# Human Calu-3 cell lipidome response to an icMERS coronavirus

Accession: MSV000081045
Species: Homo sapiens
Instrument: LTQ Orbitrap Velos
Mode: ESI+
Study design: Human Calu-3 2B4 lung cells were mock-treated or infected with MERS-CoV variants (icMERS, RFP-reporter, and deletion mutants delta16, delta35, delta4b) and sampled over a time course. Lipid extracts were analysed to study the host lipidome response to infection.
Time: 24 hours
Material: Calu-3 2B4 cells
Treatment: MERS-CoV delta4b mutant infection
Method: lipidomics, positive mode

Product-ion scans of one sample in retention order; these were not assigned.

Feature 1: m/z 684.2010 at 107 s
(221.1654, 5); (341.0520, 24); (345.0948, 6); (355.1755, 25); (427.5237, 5);
(429.1608, 100); (441.4319, 4); (485.1477, 6); (598.9830, 5); (601.8963, 5);
(608.3698, 4); (610.6309, 4); (624.9415, 6); (626.6728, 4); (640.5396, 12);
(662.0842, 9); (665.8250, 9); (666.9881, 18)

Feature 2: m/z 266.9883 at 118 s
(98.0881, 4); (120.9262, 11); (123.1077, 11); (133.0450, 8); (136.9439, 6);
(140.9807, 3); (149.1157, 7); (153.0506, 11); (169.0699, 16); (205.1117, 3);
(207.2374, 13); (208.0753, 5); (221.1263, 7); (223.1621, 6); (225.0146, 6);
(239.1612, 24); (248.1218, 27); (249.2243, 100)

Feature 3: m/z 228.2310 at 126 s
(99.0177, 5); (116.0109, 18); (123.0452, 10); (154.9731, 3); (164.9545, 25);
(168.1622, 17); (170.0605, 14); (175.1973, 20); (182.2010, 13); (183.9369, 8);
(187.1049, 14); (187.9120, 5); (210.2158, 80); (211.2650, 100)

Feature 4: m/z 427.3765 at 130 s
(111.0536, 4); (128.9590, 22); (141.0595, 5); (185.1588, 13); (269.1281, 100);
(285.1151, 3); (287.2654, 33); (297.2308, 4); (315.0779, 25); (328.9204, 10);
(341.9339, 5); (343.3079, 5); (366.9502, 9); (368.0689, 5); (400.6624, 8);
(404.8664, 3); (409.0692, 12); (410.0735, 10)

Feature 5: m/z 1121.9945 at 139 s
(578.6345, 18); (602.9672, 18); (936.7136, 85); (937.5611, 100); (1033.8954, 47);
(1064.6300, 39); (1069.5272, 94); (1077.6398, 44); (1104.3925, 48); (1113.5251, 35)

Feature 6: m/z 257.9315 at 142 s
(126.9133, 6); (128.0902, 14); (147.0998, 9); (148.0615, 8); (158.9468, 17);
(160.1134, 6); (170.1472, 6); (184.1078, 14); (211.0858, 8); (212.0908, 6);
(216.8633, 50); (221.2811, 19); (223.1814, 15); (230.0190, 33); (232.8802, 7);
(239.2959, 100); (240.0896, 47); (241.1721, 96)

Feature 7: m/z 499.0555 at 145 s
(305.0096, 16); (340.0561, 20); (359.2563, 12); (365.9589, 49); (401.2229, 19);
(411.9327, 12); (417.2648, 12); (418.1774, 16); (436.9957, 18); (438.8991, 73);
(440.3492, 13); (441.1088, 16); (454.8422, 51); (467.4513, 28); (472.9627, 12);
(480.2213, 19); (480.9436, 100); (482.0251, 65)

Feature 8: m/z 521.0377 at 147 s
(321.2275, 16); (382.8908, 16); (423.8525, 15); (435.9452, 19); (441.0346, 27);
(447.5460, 22); (455.0051, 18); (457.0698, 21); (460.9004, 91); (463.3612, 16);
(464.4893, 17); (486.4366, 27); (494.9142, 18); (501.1743, 15); (502.4031, 33);
(503.1293, 100); (504.1176, 83); (505.2727, 20)

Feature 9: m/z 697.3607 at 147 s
(305.3114, 26); (323.3031, 46); (512.4839, 13); (566.9554, 24); (580.2610, 17);
(601.2357, 33); (610.3482, 19); (635.1411, 16); (637.7177, 14); (652.4371, 58);
(653.4601, 13); (654.5293, 32); (656.3709, 11); (660.6345, 11); (678.4752, 43);
(679.4808, 43); (680.5627, 100); (685.4374, 14)

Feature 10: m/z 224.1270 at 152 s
(62.9424, 13); (135.0355, 7); (151.0852, 14); (164.9095, 48); (166.0579, 11);
(182.0310, 19); (183.1211, 13); (184.9322, 8); (189.1937, 14); (206.1249, 100);
(207.2655, 34); (208.1583, 6)

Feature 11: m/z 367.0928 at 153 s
(123.1013, 5); (206.9465, 3); (236.9996, 5); (241.1903, 5); (278.9503, 8);
(289.2326, 4); (291.2078, 7); (297.3489, 3); (305.2446, 5); (307.1706, 5);
(308.3161, 7); (309.0051, 100); (322.9007, 8); (323.9420, 8); (326.9072, 5);
(331.3486, 5); (340.0733, 31); (349.2234, 31)

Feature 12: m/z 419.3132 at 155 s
(85.0366, 22); (120.9326, 16); (127.0558, 67); (148.9149, 14); (265.2527, 15);
(275.0940, 100); (293.1522, 56); (297.1370, 27); (334.9606, 18); (358.9606, 64);
(359.8773, 13); (375.2401, 13); (376.2033, 13); (377.1152, 23); (384.3381, 22);
(389.6832, 18); (401.0304, 33); (402.2091, 29)

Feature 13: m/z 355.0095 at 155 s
(95.0486, 20); (103.0311, 13); (155.1347, 17); (164.9247, 15); (199.1833, 29);
(231.1059, 19); (235.2746, 21); (257.0241, 16); (267.0943, 23); (294.8208, 87);
(299.3152, 21); (309.2192, 50); (311.0562, 51); (313.2285, 15); (319.0483, 29);
(327.9379, 14); (334.8974, 14); (337.2289, 100)

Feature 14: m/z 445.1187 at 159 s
(271.2908, 2); (285.1367, 3); (305.1317, 2); (325.0613, 12); (341.1022, 5);
(347.1498, 5); (363.0321, 2); (371.9851, 3); (385.1480, 5); (386.8139, 3);
(401.0634, 4); (403.3244, 3); (417.9482, 2); (427.0591, 19); (428.3427, 18);
(429.1588, 100); (436.6694, 10)

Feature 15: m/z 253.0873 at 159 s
(59.0476, 11); (68.9795, 5); (111.1265, 5); (130.9646, 5); (143.1191, 5);
(147.1738, 5); (175.1980, 6); (177.0251, 5); (179.1544, 5); (193.0925, 19);
(194.9801, 10); (196.9385, 6); (207.2418, 10); (210.9667, 9); (217.1995, 6);
(224.9853, 6); (235.1822, 100); (236.1100, 7)

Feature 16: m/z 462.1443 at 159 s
(221.0186, 3); (318.2785, 4); (320.2031, 6); (321.1742, 5); (325.1179, 5);
(333.0482, 4); (342.0912, 4); (349.3611, 4); (363.0885, 7); (379.9976, 7);
(400.0663, 3); (409.0704, 3); (425.9100, 4); (430.8228, 8); (444.3981, 49);
(445.2215, 100); (450.7556, 9); (452.9255, 7)

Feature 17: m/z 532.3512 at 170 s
(319.1077, 4); (375.1705, 100); (431.2326, 89); (487.2954, 32); (532.3532, 6)

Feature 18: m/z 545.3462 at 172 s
(306.2889, 4); (314.0436, 5); (369.2884, 3); (482.2270, 4); (487.3313, 7);
(489.4628, 9); (491.7437, 3); (492.4978, 4); (500.2147, 5); (501.3558, 6);
(508.9333, 4); (510.4711, 5); (513.2990, 5); (527.3448, 100); (528.3308, 26);
(529.7949, 7); (533.7643, 13); (536.7297, 27)

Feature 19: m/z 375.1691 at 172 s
(263.0460, 100); (319.1083, 92); (375.1711, 23)

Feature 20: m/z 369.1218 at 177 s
(116.0700, 10); (160.0421, 46); (161.0459, 24); (162.0379, 100); (176.0699, 9);
(202.0318, 6); (203.0810, 6); (208.0961, 8); (217.0632, 13); (218.0668, 14);
(219.0581, 45); (220.0416, 5); (221.0446, 5); (222.0366, 15); (234.0577, 6);
(236.0521, 8); (336.1077, 6); (337.1015, 30)

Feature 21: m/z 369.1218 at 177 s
(115.9864, 4); (160.0050, 36); (161.0135, 26); (161.9935, 100); (208.0655, 17);
(209.0865, 6); (210.1081, 5); (234.0520, 7); (336.2104, 3); (337.1341, 22);
(351.2153, 5)

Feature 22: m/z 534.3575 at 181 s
(432.2345, 11); (433.2157, 22); (467.3161, 5); (474.4128, 2); (481.3856, 2);
(487.4620, 2); (488.3306, 16); (489.3027, 100); (499.3182, 8); (516.4390, 20);
(517.2894, 51); (523.0746, 5); (525.5635, 24)

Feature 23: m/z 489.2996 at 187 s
(376.2238, 7); (377.2078, 12); (431.3373, 3); (432.3084, 30); (433.2780, 100);
(471.3640, 4); (472.3872, 3); (480.8311, 9)

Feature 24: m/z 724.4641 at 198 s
(531.4249, 4); (559.4351, 2); (560.1735, 6); (561.2021, 10); (575.2419, 3);
(576.1111, 3); (577.1797, 3); (641.2119, 5); (642.2098, 18); (643.2366, 13);
(664.2036, 5); (665.0996, 4); (707.4945, 100)

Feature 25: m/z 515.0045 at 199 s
(104.9917, 32); (186.9947, 100); (268.9974, 51)

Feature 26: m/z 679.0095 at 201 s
(91.8645, 4); (104.9918, 39); (105.1288, 4); (113.8656, 4); (120.9710, 4);
(186.9948, 100); (197.8664, 4); (268.9975, 64); (356.3834, 5); (420.4753, 4);
(428.4194, 6); (486.4734, 5); (516.6572, 6); (677.1234, 6)

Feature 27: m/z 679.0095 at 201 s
(191.1309, 7); (350.3128, 9); (515.0627, 100); (591.3940, 8); (595.4595, 6);
(597.1957, 22); (603.1461, 7); (614.7948, 6); (621.2007, 28); (622.3240, 13);
(623.4466, 8); (635.1151, 9); (652.6516, 6); (660.6559, 6); (661.5676, 26);
(662.5197, 6); (664.0327, 6); (664.6531, 8)

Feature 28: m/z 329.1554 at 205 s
(98.9835, 33); (123.0410, 16); (125.0207, 3); (128.9525, 5); (137.0567, 21);
(138.0647, 4); (164.9197, 5); (174.9915, 6); (176.9897, 2); (181.0827, 18);
(183.0620, 21); (186.9114, 4); (195.0984, 13); (197.0777, 22); (226.8850, 11);
(239.0872, 4); (255.1192, 64); (329.1553, 100)

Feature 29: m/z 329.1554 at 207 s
(122.9641, 14); (136.9838, 28); (138.0084, 3); (165.0038, 4); (175.0186, 6);
(181.0430, 8); (183.0507, 22); (195.0245, 26); (197.0758, 23); (209.1340, 3);
(237.1770, 7); (239.0309, 4); (251.0025, 23); (252.9437, 47); (255.0667, 100);
(271.2470, 3); (299.2128, 3); (311.1253, 15)

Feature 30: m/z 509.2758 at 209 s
(328.0986, 33); (348.8459, 23); (397.2642, 21); (405.1145, 29); (424.2929, 22);
(427.2525, 38); (447.9459, 28); (449.0528, 27); (449.8398, 37); (453.3970, 100);
(465.1259, 49); (472.9490, 22); (477.0547, 86); (488.3327, 24); (489.2018, 24);
(491.2080, 99); (492.2121, 96); (499.6838, 39)

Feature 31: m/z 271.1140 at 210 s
(113.0397, 18); (123.0432, 10); (124.9694, 8); (137.0361, 9); (140.1024, 28);
(155.1284, 8); (181.0916, 8); (183.0461, 14); (197.0953, 100); (197.9568, 10);
(210.1993, 9); (211.0485, 10); (213.9257, 8); (225.1575, 24); (239.2054, 13);
(243.1913, 8); (253.2396, 85); (254.2726, 11)

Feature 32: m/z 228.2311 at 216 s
(71.0135, 13); (81.0216, 10); (88.0961, 9); (100.1225, 10); (102.1116, 17);
(109.0403, 9); (116.0710, 9); (136.1802, 15); (141.1779, 6); (164.9350, 27);
(170.1444, 20); (171.9616, 6); (184.0979, 16); (198.2009, 13); (200.1459, 6);
(210.1203, 45); (211.1739, 100); (212.1917, 11)

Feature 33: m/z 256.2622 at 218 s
(102.1148, 16); (116.0944, 8); (139.0704, 11); (139.9689, 8); (141.1439, 16);
(144.0515, 16); (174.1070, 99); (182.1279, 23); (182.9568, 9); (184.8659, 9);
(193.0280, 8); (196.1916, 79); (214.8679, 15); (220.1669, 13); (224.2119, 14);
(224.9317, 12); (238.1930, 100); (239.1401, 66)

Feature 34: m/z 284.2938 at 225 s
(89.0798, 14); (133.0784, 21); (134.0117, 24); (140.1357, 8); (177.2061, 15);
(178.0697, 27); (195.1257, 4); (196.1630, 10); (211.1628, 4); (222.1428, 4);
(223.0906, 3); (228.1847, 7); (238.2797, 6); (239.1447, 100); (239.9750, 6);
(252.2842, 6); (266.2144, 39); (267.2018, 69)

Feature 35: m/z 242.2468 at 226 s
(126.0936, 5); (140.1553, 4); (169.1764, 6); (171.0970, 6); (183.1295, 12);
(184.1200, 6); (185.1775, 15); (196.1530, 7); (197.0730, 7); (201.1550, 4);
(206.0983, 8); (207.2314, 5); (210.1539, 10); (211.0851, 9); (212.2720, 4);
(224.1490, 100); (225.1974, 43); (226.1443, 9)

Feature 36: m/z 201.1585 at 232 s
(58.0561, 8); (74.0047, 100); (102.0702, 12); (111.0678, 5); (112.0307, 6);
(123.0505, 15); (138.0794, 79); (145.0559, 5); (153.0838, 8); (155.1441, 6);
(156.1184, 56); (165.1823, 4); (166.1513, 10); (168.1142, 35); (171.0555, 71);
(173.1207, 17); (183.1132, 97); (184.1127, 31)

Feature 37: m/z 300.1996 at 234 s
(100.1114, 100); (140.1427, 3); (151.1498, 2); (169.8705, 2); (201.1231, 4);
(212.1005, 2); (256.1367, 3); (283.1238, 3)

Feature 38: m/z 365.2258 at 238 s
(102.1374, 15); (112.9210, 15); (128.9541, 27); (174.1481, 100); (185.0413, 57);
(196.8248, 16); (203.0513, 96); (247.8862, 16); (261.0931, 25); (282.9626, 19);
(307.1513, 40)

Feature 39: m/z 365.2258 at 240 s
(123.0440, 22); (174.1281, 54); (184.9535, 46); (224.1888, 14); (246.0993, 16);
(251.1801, 17); (277.2181, 15); (287.1349, 17); (291.1675, 19); (302.1378, 16);
(305.1169, 14); (307.1490, 39); (321.0808, 17); (346.3108, 15); (347.2553, 100);
(348.3206, 25); (349.2894, 14); (356.7459, 16)

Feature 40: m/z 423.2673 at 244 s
(99.0750, 10); (123.9274, 12); (156.1026, 16); (170.9910, 10); (215.0821, 10);
(237.0347, 21); (309.2289, 11); (329.2811, 14); (347.1945, 33); (359.6720, 10);
(363.0509, 43); (363.9558, 9); (365.2177, 55); (387.4398, 10); (391.3130, 13);
(405.1641, 100); (406.2074, 62); (415.2908, 27)

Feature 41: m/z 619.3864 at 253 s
(133.0288, 24); (177.1412, 32); (231.1881, 36); (275.2624, 35); (313.1920, 19);
(327.3289, 29); (353.2192, 19); (371.2656, 20); (381.3320, 51); (425.3096, 29);
(469.3600, 35); (513.4677, 37); (531.3436, 43); (557.5161, 28); (575.5363, 31);
(601.3914, 100); (602.2865, 18); (608.0829, 19)

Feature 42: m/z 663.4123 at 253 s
(99.0797, 10); (133.0854, 31); (166.9291, 3); (177.1091, 3); (189.0121, 3);
(260.2516, 3); (331.7838, 3); (356.9488, 3); (383.1371, 5); (430.9469, 3);
(439.2012, 41); (495.2638, 100); (520.9933, 3); (551.3241, 20); (609.1254, 3)

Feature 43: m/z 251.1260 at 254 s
(123.0798, 10); (123.1158, 3); (140.1431, 2); (147.1168, 3); (149.0591, 40);
(163.1100, 2); (167.1062, 2); (178.0852, 3); (187.1466, 3); (191.1423, 4);
(193.0830, 9); (205.1215, 69); (209.1166, 3); (233.1162, 100); (233.1494, 4);
(234.1478, 4); (241.9871, 2); (251.1247, 63)

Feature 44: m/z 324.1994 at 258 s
(97.9171, 35); (103.1102, 30); (108.8946, 30); (116.0227, 30); (151.8113, 31);
(152.1084, 32); (159.0727, 30); (274.7118, 29); (289.1804, 100); (306.2318, 82)

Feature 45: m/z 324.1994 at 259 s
(170.1216, 8); (193.1061, 11); (210.2238, 7); (237.1292, 7); (247.2433, 6);
(252.2845, 6); (265.1768, 7); (266.1566, 15); (267.2477, 21); (271.1920, 14);
(278.1505, 8); (279.1501, 8); (280.1499, 8); (288.1449, 15); (289.1823, 26);
(306.2113, 100); (307.1647, 63); (308.1549, 7)

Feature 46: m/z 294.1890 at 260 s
(98.9906, 4); (100.9653, 2); (123.0502, 5); (131.0377, 4); (135.0660, 3);
(161.0431, 2); (170.0298, 9); (181.1388, 3); (184.1025, 7); (210.1724, 5);
(220.1994, 3); (224.2387, 3); (231.1224, 4); (236.0338, 15); (241.2267, 6);
(259.2589, 16); (276.1868, 61); (277.1850, 100)

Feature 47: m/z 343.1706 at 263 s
(122.9914, 22); (136.9586, 17); (137.9924, 2); (181.0743, 15); (183.0566, 8);
(195.0401, 33); (197.0167, 19); (211.0630, 15); (213.1903, 2); (227.1136, 2);
(239.1464, 3); (243.0610, 5); (253.1895, 3); (255.0711, 100); (269.1005, 31);
(285.2012, 3); (297.1705, 4); (325.1862, 10)

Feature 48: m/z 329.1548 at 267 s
(95.0860, 3); (122.9782, 11); (136.9567, 24); (138.0560, 3); (139.0154, 7);
(165.0814, 3); (181.0342, 19); (183.0094, 19); (195.0559, 24); (197.0455, 53);
(211.1302, 5); (237.0584, 3); (239.0737, 4); (251.0800, 4); (252.9647, 8);
(255.1042, 100); (269.1546, 16); (311.2492, 9)

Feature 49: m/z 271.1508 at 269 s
(101.0501, 6); (113.0393, 29); (122.9790, 11); (136.9743, 8); (138.0157, 5);
(138.9651, 78); (140.0607, 4); (155.0840, 5); (171.0899, 19); (182.9551, 16);
(197.0363, 100); (199.1413, 12); (211.1166, 11); (213.1009, 4); (225.1395, 8);
(239.0885, 14); (253.0885, 48); (254.2872, 7)

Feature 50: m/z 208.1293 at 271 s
(98.0956, 2); (126.0904, 3); (148.0968, 3); (149.0953, 2); (162.1270, 2);
(166.0961, 3); (190.1217, 100); (190.1542, 2); (190.1610, 2); (191.1253, 49);
(208.1302, 93)

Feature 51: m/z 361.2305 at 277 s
(109.0176, 14); (175.0858, 17); (214.9836, 11); (229.2076, 20); (271.2444, 12);
(277.2249, 11); (287.2294, 15); (297.2676, 14); (298.3174, 16); (301.2861, 13);
(303.0866, 32); (315.3477, 29); (317.2268, 14); (319.0959, 23); (329.3326, 35);
(333.3037, 11); (343.1923, 100); (344.2788, 50)

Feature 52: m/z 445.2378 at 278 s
(123.0123, 6); (136.9736, 12); (180.9883, 29); (183.0029, 6); (195.0102, 60);
(237.0606, 7); (239.1218, 18); (253.0802, 59); (255.1237, 15); (297.1863, 5);
(311.2150, 39); (313.1396, 51); (353.1538, 8); (371.1972, 100); (385.2272, 51);
(387.2203, 8); (427.2107, 7); (428.9913, 36)

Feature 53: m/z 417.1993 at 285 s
(173.0278, 9); (191.0679, 11); (211.2153, 14); (223.1602, 9); (238.2722, 12);
(255.2493, 9); (329.2813, 28); (332.2337, 16); (343.2415, 19); (359.2252, 44);
(361.2424, 9); (372.4080, 11); (373.2803, 9); (381.2956, 10); (385.4542, 12);
(398.3482, 16); (399.2830, 100); (400.3281, 24)

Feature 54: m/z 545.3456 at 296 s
(187.0031, 9); (253.0936, 12); (295.3249, 10); (324.1151, 10); (329.1172, 10);
(351.3582, 12); (412.3781, 9); (427.3097, 17); (447.5059, 11); (482.5205, 12);
(485.4629, 19); (487.6548, 18); (488.3965, 8); (501.0877, 19); (502.4928, 21);
(527.5682, 100); (528.4150, 76); (536.7000, 62)

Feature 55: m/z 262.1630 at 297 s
(107.0867, 7); (113.0687, 9); (140.0882, 14); (162.1577, 11); (185.0714, 9);
(186.0942, 9); (192.0019, 9); (202.1509, 13); (202.9913, 15); (219.1041, 17);
(226.1219, 15); (227.0784, 64); (230.1758, 9); (233.1149, 9); (234.1297, 28);
(243.2102, 8); (244.1655, 81); (245.1037, 100)

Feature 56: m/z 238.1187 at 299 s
(98.0882, 2); (156.0576, 100); (179.9857, 24); (185.0982, 2); (203.1461, 12);
(220.0814, 19); (221.1386, 38)

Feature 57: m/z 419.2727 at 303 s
(127.1214, 36); (275.2226, 40); (292.3259, 59); (293.2658, 28); (316.2997, 14);
(318.9275, 14); (334.2549, 19); (335.2331, 13); (356.3178, 13); (359.0954, 16);
(361.3465, 19); (363.1924, 24); (373.1033, 17); (374.3416, 17); (375.2134, 13);
(383.3319, 13); (401.2764, 100); (402.2053, 18)

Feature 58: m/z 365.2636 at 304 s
(120.9935, 3); (198.0716, 2); (203.0516, 4); (207.8499, 2); (238.8666, 3);
(277.1759, 3); (291.1545, 3); (305.1770, 3); (307.1488, 7); (309.1761, 2);
(320.1953, 100); (365.2688, 6)

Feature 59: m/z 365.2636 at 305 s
(113.0714, 2); (223.0492, 3); (251.1050, 3); (265.2307, 2); (277.2683, 2);
(291.3076, 4); (292.2920, 3); (305.2794, 7); (307.2167, 8); (320.1735, 100);
(321.1562, 2); (329.3997, 3); (334.3540, 2); (347.2182, 29); (348.3095, 11)

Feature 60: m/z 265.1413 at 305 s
(95.0845, 7); (109.1006, 5); (111.1163, 5); (121.1007, 5); (135.0801, 5);
(137.0950, 5); (149.0591, 100); (163.1465, 5); (165.0543, 5); (191.1060, 5);
(219.1368, 19); (222.9761, 12); (223.9771, 7); (247.0960, 4); (247.1318, 24);
(247.1667, 6); (247.2409, 11); (265.1400, 63)

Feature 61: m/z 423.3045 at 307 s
(123.0436, 5); (181.0920, 7); (213.0875, 17); (215.1379, 13); (291.2041, 5);
(328.1635, 5); (329.2270, 21); (335.3268, 8); (347.2320, 100); (349.0822, 9);
(363.2570, 15); (365.2605, 60); (378.3386, 28); (379.3384, 6); (387.3700, 6);
(405.3627, 41); (406.2983, 10); (415.0804, 5)

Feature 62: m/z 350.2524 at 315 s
(193.0989, 8); (194.1374, 16); (208.2351, 9); (220.1567, 10); (224.1108, 15);
(250.1037, 10); (264.1162, 8); (266.1234, 10); (290.1553, 8); (292.1656, 100);
(293.2099, 10); (294.0193, 11); (304.2917, 13); (305.1746, 12); (318.1694, 7);
(322.1882, 11); (332.2638, 75); (333.1707, 45)

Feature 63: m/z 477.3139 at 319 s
(93.0793, 32); (98.0458, 32); (100.1115, 63); (106.1127, 37); (119.9733, 27);
(128.9528, 69); (129.9204, 32); (162.0517, 33); (183.1405, 33); (194.9654, 33);
(237.9939, 29); (239.7608, 31); (284.9472, 37); (357.1451, 45); (358.3544, 37);
(367.4193, 33); (378.2385, 95); (459.3690, 100)

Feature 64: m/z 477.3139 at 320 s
(229.1691, 17); (349.2577, 11); (365.3879, 16); (367.3984, 20); (372.2740, 13);
(378.2434, 31); (383.2569, 32); (391.7804, 23); (401.3756, 21); (417.2523, 17);
(418.3123, 17); (419.3260, 56); (421.3020, 11); (433.2806, 17); (445.2188, 23);
(459.3203, 100); (460.3166, 44); (468.7272, 24)

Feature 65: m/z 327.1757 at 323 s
(123.0406, 23); (136.9760, 20); (177.0952, 25); (181.0545, 18); (195.0302, 90);
(217.1366, 25); (221.0888, 17); (235.1528, 32); (239.1628, 23); (250.9553, 94);
(253.0866, 100); (255.2543, 11); (267.1969, 48); (269.1272, 23); (291.3281, 16);
(295.1185, 12); (309.1981, 76); (310.2794, 36)

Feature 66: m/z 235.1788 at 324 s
(109.1284, 2); (113.0667, 4); (123.0704, 4); (137.0294, 2); (140.0727, 4);
(149.0953, 3); (151.1086, 3); (159.1518, 2); (160.9908, 4); (173.1234, 3);
(175.1296, 6); (177.1405, 8); (179.0712, 4); (189.0978, 12); (193.0612, 14);
(207.1798, 7); (217.0533, 100); (218.0667, 5)

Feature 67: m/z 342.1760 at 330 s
(91.0149, 34); (91.9944, 20); (138.0991, 16); (147.1204, 16); (198.0528, 18);
(210.2606, 23); (220.1489, 21); (235.1388, 17); (236.1291, 20); (250.0213, 14);
(256.9935, 17); (279.2792, 20); (282.0766, 16); (284.2805, 17); (286.3563, 14);
(310.1757, 22); (324.3094, 92); (325.2308, 100)

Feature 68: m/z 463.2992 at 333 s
(157.0091, 12); (171.1300, 21); (172.1601, 10); (215.0816, 10); (292.2687, 7);
(297.1318, 8); (364.3783, 13); (369.3392, 17); (381.3042, 6); (387.2240, 29);
(389.3450, 10); (400.2419, 8); (403.1372, 28); (405.2963, 87); (419.0524, 12);
(445.2984, 100); (446.2881, 50); (454.4982, 14)

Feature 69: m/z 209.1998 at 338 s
(113.0617, 6); (121.0904, 3); (123.0086, 18); (133.0851, 6); (135.0456, 14);
(137.0955, 4); (138.9842, 4); (148.9957, 30); (151.0204, 13); (153.0979, 5);
(163.0887, 11); (165.0208, 4); (167.0958, 9); (167.9697, 5); (173.1053, 7);
(181.1262, 6); (191.0574, 100); (192.1054, 5)

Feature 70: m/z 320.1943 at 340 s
(99.1176, 10); (124.9944, 7); (143.0919, 5); (153.0020, 6); (181.2059, 4);
(195.1172, 14); (227.1486, 6); (236.2518, 9); (237.1798, 57); (238.1317, 11);
(246.1438, 25); (262.9502, 16); (264.0813, 37); (275.2120, 9); (284.1833, 6);
(285.0208, 7); (302.1840, 100); (303.1499, 73)

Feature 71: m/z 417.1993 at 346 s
(122.9900, 14); (185.0837, 14); (223.1068, 12); (332.1872, 44); (335.1844, 14);
(356.0447, 12); (357.1446, 20); (359.0430, 38); (360.0691, 14); (361.2880, 13);
(370.3440, 12); (371.2381, 17); (372.2460, 26); (373.1428, 12); (382.3160, 17);
(385.2115, 12); (399.1154, 100); (400.1288, 47)

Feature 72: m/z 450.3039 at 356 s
(244.2175, 3); (262.8820, 3); (292.3265, 6); (353.3164, 2); (365.1503, 3);
(369.2093, 4); (374.3144, 6); (378.1528, 2); (387.3528, 5); (390.3399, 7);
(392.3185, 100); (393.2742, 9); (394.1806, 17); (414.3618, 4); (420.7966, 3);
(432.3471, 29); (433.2909, 14); (441.9419, 3)

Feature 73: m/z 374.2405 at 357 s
(263.1028, 5); (289.1951, 6); (290.2268, 6); (291.1727, 30); (292.3113, 7);
(300.2341, 5); (311.1655, 4); (318.2144, 8); (319.1414, 100); (328.2824, 3);
(329.2565, 6); (338.3902, 3); (339.2434, 2); (355.3200, 4); (356.2758, 19);
(357.3346, 16)

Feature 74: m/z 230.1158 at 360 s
(68.9422, 5); (120.0197, 4); (128.1635, 4); (142.1831, 4); (168.1403, 4);
(170.1566, 9); (174.0366, 11); (184.1773, 23); (187.1157, 6); (188.1016, 31);
(194.1656, 5); (195.1887, 18); (198.1854, 100); (202.2307, 9); (211.1934, 5);
(212.2079, 60); (213.2010, 84); (230.1130, 5)
